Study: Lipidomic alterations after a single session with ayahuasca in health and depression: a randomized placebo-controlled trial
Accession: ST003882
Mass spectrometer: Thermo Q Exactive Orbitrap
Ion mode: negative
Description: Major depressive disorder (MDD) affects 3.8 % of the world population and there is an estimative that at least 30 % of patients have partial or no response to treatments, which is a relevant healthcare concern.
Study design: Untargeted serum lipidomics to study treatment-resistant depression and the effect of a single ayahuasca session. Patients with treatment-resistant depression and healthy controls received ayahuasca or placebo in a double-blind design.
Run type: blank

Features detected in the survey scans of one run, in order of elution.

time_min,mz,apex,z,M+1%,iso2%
13.12,491.2456,2.4e5,-,-,-
13.12,417.2495,2.2e5,-,-,-
13.12,517.3009,2.1e5,-,-,-
13.12,214.1086,1.6e5,-,-,-
13.12,299.1137,1.5e5,-,-,-
13.13,489.2479,3.0e5,-,-,-
13.13,101.0608,2.3e5,-,-,-
13.13,445.2572,2.0e5,-,-,-
13.13,144.1111,1.6e5,-,-,-
13.14,380.0327,3.5e5,-,-,-
13.14,206.9946,2.3e5,-,-,-
13.14,403.2335,2.1e5,-,-,-
13.14,355.2854,1.6e5,-,-,-
13.15,125.0432,2.9e5,-,-,-
13.15,334.9175,2.6e5,-,-,-
13.17,100.9336,3.2e5,-,-,-
13.17,365.9561,2.8e5,-,-,-
13.17,141.0534,1.8e5,-,-,-
13.17,291.1451,1.7e5,-,-,-
13.18,323.0213,3.2e5,-,-,-
13.18,411.1791,3.0e5,-,-,-
13.18,297.1347,2.2e5,-,-,-
13.18,385.1872,2.1e5,-,-,-
13.18,229.0717,2.0e5,-,-,-
13.18,281.0368,2.0e5,-,-,-
13.18,150.0018,1.5e5,-,-,-
13.19,338.9372,3.5e5,-,-,-
13.19,520.2808,3.4e5,-,-,-
13.19,258.9842,3.4e5,-,-,-
13.19,255.0487,2.6e5,-,-,-
13.19,117.0558,2.3e5,-,-,-
13.19,471.2598,1.4e5,-,-,-
13.20,359.9393,3.7e5,-,-,-
13.20,187.0612,2.8e5,-,-,-
13.20,135.0452,2.7e5,-,-,-
13.20,459.2602,2.1e5,-,-,-
13.20,489.2705,2.0e5,-,-,-
13.20,269.1395,1.8e5,-,-,-
13.20,367.2853,1.7e5,-,-,-
13.21,250.9172,2.7e5,-,-,-
13.21,241.0696,2.6e5,-,-,-
13.21,269.1030,2.0e5,-,-,-
13.21,523.9456,1.9e5,-,-,-
13.21,361.2233,1.6e5,-,-,-
13.23,493.3386,3.6e5,-,-,-
13.23,389.0766,3.1e5,-,-,-
13.23,225.9946,3.0e5,-,-,-
13.23,282.9755,2.4e5,-,-,-
13.23,146.0539,2.3e5,-,-,-
13.23,145.0870,2.2e5,-,-,-
13.23,283.1186,1.8e5,-,-,-
13.24,169.0170,2.4e5,-,-,-
13.24,150.0561,2.0e5,-,-,-
13.24,375.2389,1.7e5,-,-,-
13.24,287.1866,1.6e5,-,-,-
13.24,164.9572,1.6e5,-,-,-
13.25,709.0212,2.9e5,-,-,-
13.25,522.9682,2.8e5,-,-,-
13.25,443.0458,2.7e5,-,-,-
13.25,250.9816,2.6e5,-,-,-
13.25,396.9308,2.6e5,-,-,-
13.25,198.1135,2.3e5,-,-,-
13.25,417.2497,1.8e5,-,-,-
13.25,684.5976,1.8e5,-,-,-
13.25,561.3270,1.5e5,-,-,-
13.26,551.0322,3.4e5,-,-,-
13.26,303.0399,3.4e5,-,-,-
13.26,364.9787,3.0e5,-,-,-
13.26,376.9539,3.0e5,-,-,-
13.26,327.1450,2.8e5,-,-,-
13.26,441.9424,2.8e5,-,-,-
13.26,496.9263,2.5e5,-,-,-
13.26,140.9128,2.0e5,-,-,-
13.26,385.0431,1.9e5,-,-,-
13.26,440.9502,1.7e5,-,-,-
13.27,287.0447,3.7e5,-,-,-
13.27,307.9978,3.3e5,-,-,-
13.27,286.0032,3.0e5,-,-,-
13.27,342.9491,2.9e5,-,-,-
13.27,274.9716,2.6e5,-,-,-
13.27,125.0608,2.4e5,-,-,-
13.27,623.9755,2.2e5,-,-,-
13.29,169.0506,3.7e5,-,-,-
13.29,519.0310,3.6e5,-,-,-
13.29,539.3459,3.3e5,-,-,-
13.29,602.9738,3.2e5,-,-,-
13.29,131.0712,2.8e5,-,-,-
13.29,416.9202,2.6e5,-,-,-
13.29,543.2836,2.6e5,-,-,-
13.29,203.0093,2.5e5,-,-,-
13.29,225.0380,2.3e5,-,-,-
13.29,359.0841,2.2e5,-,-,-
13.29,317.1243,2.0e5,-,-,-
13.29,297.0078,2.0e5,-,-,-
13.29,257.0519,2.0e5,-,-,-
13.29,454.9407,1.5e5,-,-,-
13.30,216.9162,3.2e5,-,-,-
13.30,424.9524,3.0e5,-,-,-
13.30,560.9880,2.7e5,-,-,-
13.30,433.2083,2.6e5,-,-,-
13.30,241.0565,2.4e5,-,-,-
13.31,213.0769,3.3e5,-,-,-
13.31,678.9575,2.9e5,-,-,-
13.31,183.0330,2.5e5,-,-,-
13.31,340.9869,2.4e5,-,-,-
13.31,199.1341,2.4e5,-,-,-
13.31,397.0424,2.1e5,-,-,-
13.32,547.9902,3.7e5,-,-,-
13.32,546.0188,3.6e5,-,-,-
13.32,613.0029,3.3e5,-,-,-
13.32,314.9278,2.7e5,-,-,-
13.32,358.9459,2.6e5,-,-,-
13.32,704.0070,2.2e5,-,-,-
13.32,328.8847,2.1e5,-,-,-
13.32,127.9965,1.9e5,-,-,-
13.33,506.9547,2.0e5,-,-,-
13.35,483.0014,3.5e5,-,-,-
13.35,366.0336,3.5e5,-,-,-
13.35,205.9619,2.4e5,-,-,-
13.35,357.9682,2.3e5,-,-,-
13.35,401.9999,2.3e5,-,-,-
13.35,455.0135,2.2e5,-,-,-
13.35,500.9388,2.0e5,-,-,-
13.35,195.9590,1.8e5,-,-,-
13.35,756.9277,1.5e5,-,-,-
13.36,580.9694,3.2e5,-,-,-
13.36,220.9809,2.8e5,-,-,-
13.36,199.0612,2.5e5,-,-,-
13.36,297.1348,1.9e5,-,-,-
13.36,289.1659,1.8e5,-,-,-
13.37,416.9739,3.8e5,-,-,-
13.37,449.0979,3.2e5,-,-,-
13.37,260.9461,2.4e5,-,-,-
13.37,462.9686,2.4e5,-,-,-
13.37,255.9487,2.4e5,-,-,-
13.37,320.9968,2.3e5,-,-,-
13.37,386.9829,2.2e5,-,-,-
13.37,260.9815,2.1e5,-,-,-
13.37,369.9681,2.0e5,-,-,-
13.37,447.2238,1.9e5,-,-,-
13.37,418.9354,1.8e5,-,-,-
13.37,173.9574,1.8e5,-,-,-
13.38,498.9659,3.6e5,-,-,-
13.38,535.9560,2.8e5,-,-,-
13.38,402.9978,2.7e5,-,-,-
13.38,418.9690,2.2e5,-,-,-
13.38,523.3312,2.1e5,-,-,-
13.39,434.9480,3.7e5,-,-,-
13.39,510.9178,3.5e5,-,-,-
13.39,217.0201,2.8e5,-,-,-
13.39,516.9515,2.8e5,-,-,-
13.39,188.9719,2.3e5,-,-,-
13.39,239.1288,2.3e5,-,-,-
13.39,270.9750,2.3e5,-,-,-
13.39,336.9321,1.8e5,-,-,-
13.39,489.2480,1.7e5,-,-,-
13.41,492.9607,3.4e5,-,-,-
13.41,383.0140,3.3e5,-,-,-
13.41,832.9120,2.6e5,-,-,-
13.41,584.9911,2.5e5,-,-,-
13.41,367.9968,2.2e5,-,-,-
13.41,452.9402,1.8e5,-,-,-
13.42,650.9512,3.8e5,-,-,-
13.42,688.9886,3.7e5,-,-,-
13.42,738.9609,3.6e5,-,-,-
13.42,206.9803,2.7e5,-,-,-
13.42,425.0404,1.9e5,-,-,-
13.43,157.0355,3.7e5,-,-,-
13.43,748.9199,3.7e5,-,-,-
13.43,361.9897,3.4e5,-,-,-
13.43,351.0160,2.9e5,-,-,-
13.43,509.0051,2.7e5,-,-,-
13.43,367.0290,2.5e5,-,-,-
13.43,196.9515,2.3e5,-,-,-
13.43,678.9585,1.9e5,-,-,-
13.43,285.0332,1.7e5,-,-,-
13.44,336.9663,3.6e5,-,-,-
13.44,610.9950,3.3e5,-,-,-
13.44,508.9368,3.2e5,-,-,-
13.44,764.9754,2.3e5,-,-,-
13.44,210.9318,2.0e5,-,-,-
13.44,213.1134,2.0e5,-,-,-
13.44,687.0272,1.8e5,-,-,-
13.44,503.0244,1.7e5,-,-,-
13.46,380.0053,3.5e5,-,-,-
13.46,221.9994,3.3e5,-,-,-
13.46,276.9313,2.9e5,-,-,-
13.46,763.0130,2.5e5,-,-,-
13.46,750.9095,2.5e5,-,-,-
13.46,912.9231,2.0e5,-,-,-
13.46,467.2877,1.8e5,-,-,-
13.47,340.2034,3.7e5,-,-,-
13.47,814.9444,3.6e5,-,-,-
13.47,510.3284,3.6e5,-,-,-
13.47,216.9858,3.4e5,-,-,-
13.47,423.1790,3.3e5,-,-,-
13.47,502.9885,3.2e5,-,-,-
13.47,830.9221,3.2e5,-,-,-
13.47,450.1985,2.8e5,-,-,-
13.47,371.2074,2.7e5,-,-,-
13.47,336.9517,2.7e5,-,-,-
13.47,352.9180,2.7e5,-,-,-
13.47,483.3102,2.6e5,-,-,-
13.47,758.9580,2.4e5,-,-,-
13.47,785.0075,2.3e5,-,-,-
13.47,682.0120,2.3e5,-,-,-
13.47,570.9265,1.9e5,-,-,-
13.47,313.1295,1.8e5,-,-,-
13.47,139.0070,1.5e5,-,-,-
13.48,363.0074,3.5e5,-,-,-
13.48,189.0073,3.1e5,-,-,-
13.48,732.9461,2.9e5,-,-,-
13.48,525.0186,2.8e5,-,-,-
13.48,385.0021,2.8e5,-,-,-
13.48,194.9278,2.8e5,-,-,-
13.48,757.9991,2.5e5,-,-,-
13.48,478.2293,2.3e5,-,-,-
13.48,838.9986,1.9e5,-,-,-
13.48,256.9459,1.8e5,-,-,-
13.48,243.0875,1.5e5,-,-,-
13.49,459.2602,2.5e5,-,-,-
13.49,552.2664,2.3e5,-,-,-
13.49,188.0104,2.2e5,-,-,-
13.49,630.9584,2.1e5,-,-,-
13.49,700.9800,2.0e5,-,-,-
13.49,438.1984,1.8e5,-,-,-
13.49,623.0044,1.5e5,-,-,-
13.49,192.9950,1.5e5,-,-,-
13.49,379.1978,1.4e5,-,-,-
13.50,345.0345,3.3e5,-,-,-
13.50,234.9757,3.3e5,-,-,-
13.50,189.9795,3.1e5,-,-,-
13.50,779.9935,2.1e5,-,-,-
13.50,257.1396,2.0e5,-,-,-
13.50,377.9886,1.9e5,-,-,-
13.50,346.0013,1.8e5,-,-,-
13.50,188.0051,1.3e5,-,-,-
13.52,219.9990,3.4e5,-,-,-
13.52,712.9610,2.7e5,-,-,-
13.52,382.9820,2.5e5,-,-,-
13.52,494.2242,2.3e5,-,-,-
13.52,467.2053,2.1e5,-,-,-
13.52,218.0426,2.0e5,-,-,-
13.52,457.2443,1.7e5,-,-,-
13.52,343.1399,1.2e5,-,-,-
13.52,487.2544,1.2e5,-,-,-
13.53,376.9874,3.6e5,-,-,-
13.53,618.9773,3.2e5,-,-,-
13.53,541.0036,2.7e5,-,-,-
13.53,345.1556,2.4e5,-,-,-
13.53,421.0508,2.3e5,-,-,-
13.53,145.0869,2.0e5,-,-,-
13.53,371.1709,1.8e5,-,-,-
13.53,473.2385,1.7e5,-,-,-
13.54,583.0292,2.7e5,-,-,-
13.54,317.1969,2.6e5,-,-,-
13.54,773.9769,2.5e5,-,-,-
13.54,409.1634,2.2e5,-,-,-
13.54,375.2388,1.9e5,-,-,-
13.54,171.0662,1.4e5,-,-,-
13.54,195.1029,1.3e5,-,-,-
13.55,306.0264,1.3e5,-,-,-
13.55,475.2915,1.1e5,-,-,-
13.56,216.9699,2.1e5,-,-,-
13.56,394.1719,1.1e5,-,-,-
13.58,217.0208,3.1e5,-,-,-
13.58,217.0756,2.8e5,-,-,-
13.58,445.2444,2.5e5,-,-,-
13.58,217.1080,2.2e5,-,-,-
13.58,201.1007,1.0e5,-,-,-
13.59,216.9858,3.1e5,-,-,-
13.59,503.2865,2.5e5,-,-,-
13.59,482.2244,2.0e5,-,-,-
13.59,243.1601,1.8e5,-,-,-
13.59,259.1553,1.7e5,-,-,-
13.59,687.5714,1.6e5,-,-,-
13.59,466.2295,1.2e5,-,-,-
13.60,536.2713,2.9e5,-,-,-
13.60,475.2547,2.0e5,-,-,-
13.60,197.9630,1.9e5,-,-,-
13.60,489.2705,1.9e5,-,-,-
13.60,413.2182,1.7e5,-,-,-
13.60,531.3174,1.5e5,-,-,-
13.60,283.1549,1.4e5,-,-,-
13.61,220.0106,2.1e5,-,-,-
13.61,137.0607,1.4e5,-,-,-
13.61,468.3070,1.3e5,-,-,-
13.61,341.1602,1.1e5,-,-,-
13.61,187.1338,1.0e5,-,-,-
13.63,473.2756,2.5e5,-,-,-
13.63,389.2184,2.0e5,-,-,-
13.63,401.1813,2.0e5,-,-,-
13.63,361.1870,1.7e5,-,-,-
13.63,517.3019,1.5e5,-,-,-
13.63,477.2712,1.5e5,-,-,-
13.63,459.2237,1.3e5,-,-,-
13.63,547.3125,1.2e5,-,-,-
13.63,313.1295,8.2e4,-,-,-
13.64,433.2444,1.8e5,-,-,-
13.64,433.2082,1.8e5,-,-,-
13.64,403.2339,1.4e5,-,-,-
13.64,301.1293,1.4e5,-,-,-
13.66,136.8631,3.5e5,-,-,-
13.66,131.0713,2.4e5,-,-,-
13.66,775.6123,2.3e5,1,79,-
13.66,443.2285,1.4e5,-,-,-
13.66,670.5745,1.4e5,-,-,-
13.66,385.0017,1.2e5,-,-,-
13.66,101.0608,1.0e5,-,-,-
13.67,141.0110,3.3e5,-,-,-
13.67,209.0042,1.1e5,-,-,-
13.67,438.9681,1.0e5,-,-,-
13.69,457.2809,2.0e5,-,-,-
13.69,333.1556,1.7e5,-,-,-
13.69,478.2294,1.7e5,-,-,-
13.69,405.2129,1.6e5,-,-,-
13.69,860.9933,1.6e5,-,-,-
13.69,411.1792,1.2e5,-,-,-
13.69,487.2916,1.1e5,-,-,-
13.70,125.9001,2.7e5,-,-,-
13.70,241.1445,1.6e5,-,-,-
13.70,218.0428,1.5e5,-,-,-
13.70,627.0181,1.4e5,-,-,-
13.70,232.9980,7.9e4,-,-,-
13.70,178.9781,6.8e4,-,-,-
13.71,162.0196,3.1e5,-,-,-
13.71,217.0204,1.9e5,-,-,-
13.71,779.5897,1.6e5,-,-,-
13.71,171.0274,1.4e5,-,-,-
13.71,224.0234,1.4e5,-,-,-
13.71,289.1295,1.2e5,-,-,-
13.71,359.0838,1.1e5,-,-,-
13.71,248.0796,1.0e5,-,-,-
13.72,141.0119,2.4e5,-,-,-
13.72,173.0817,2.3e5,-,-,-
13.72,212.1292,1.2e5,-,-,-
13.72,257.2122,9.0e4,-,-,-
13.74,141.0619,1.5e5,-,-,-
13.74,413.2189,6.5e4,-,-,-
13.75,247.0134,2.9e5,-,-,-
13.75,174.0019,2.2e5,-,-,-
13.75,140.9731,1.8e5,-,-,-
13.75,165.0408,7.3e4,-,-,-
13.75,137.0356,6.5e4,-,-,-
13.76,352.9174,3.5e5,-,-,-
13.76,434.9197,3.1e5,-,-,-
13.76,141.0115,2.9e5,-,-,-
13.76,516.9227,1.8e5,-,-,-
13.76,269.1759,8.4e4,-,-,-
13.77,178.9631,3.4e5,-,-,-
13.77,358.9344,3.2e5,-,-,-
13.77,117.0194,2.7e5,-,-,-
13.77,282.9482,2.3e5,-,-,-
13.77,260.9537,1.2e5,-,-,-
13.77,440.9370,1.1e5,-,-,-
13.77,216.9095,1.1e5,-,-,-
13.79,178.9506,1.2e5,-,-,-
13.79,147.9630,1.0e5,-,-,-
13.80,127.0764,8.1e4,-,-,-
13.80,201.9970,7.8e4,-,-,-
13.80,423.3849,6.6e4,-,-,-
13.81,225.7958,8.0e4,-,-,-
13.81,256.2002,6.1e4,-,-,-
13.81,315.1810,5.8e4,-,-,-
13.82,148.9701,2.2e5,-,-,-
13.82,229.1806,6.7e4,-,-,-
13.82,329.2334,6.4e4,-,-,-
13.85,311.2958,9.2e4,-,-,-
13.85,214.8328,7.3e4,-,-,-
13.86,146.9599,8.6e4,-,-,-
13.86,325.2383,7.7e4,-,-,-
13.86,283.2278,6.0e4,-,-,-
13.87,212.8347,6.9e4,-,-,-
13.88,255.1604,6.0e4,-,-,-
13.90,243.1964,7.0e4,-,-,-
13.90,282.2520,6.0e4,-,-,-
13.91,412.8956,6.9e4,-,-,-
13.91,345.2285,6.0e4,-,-,-
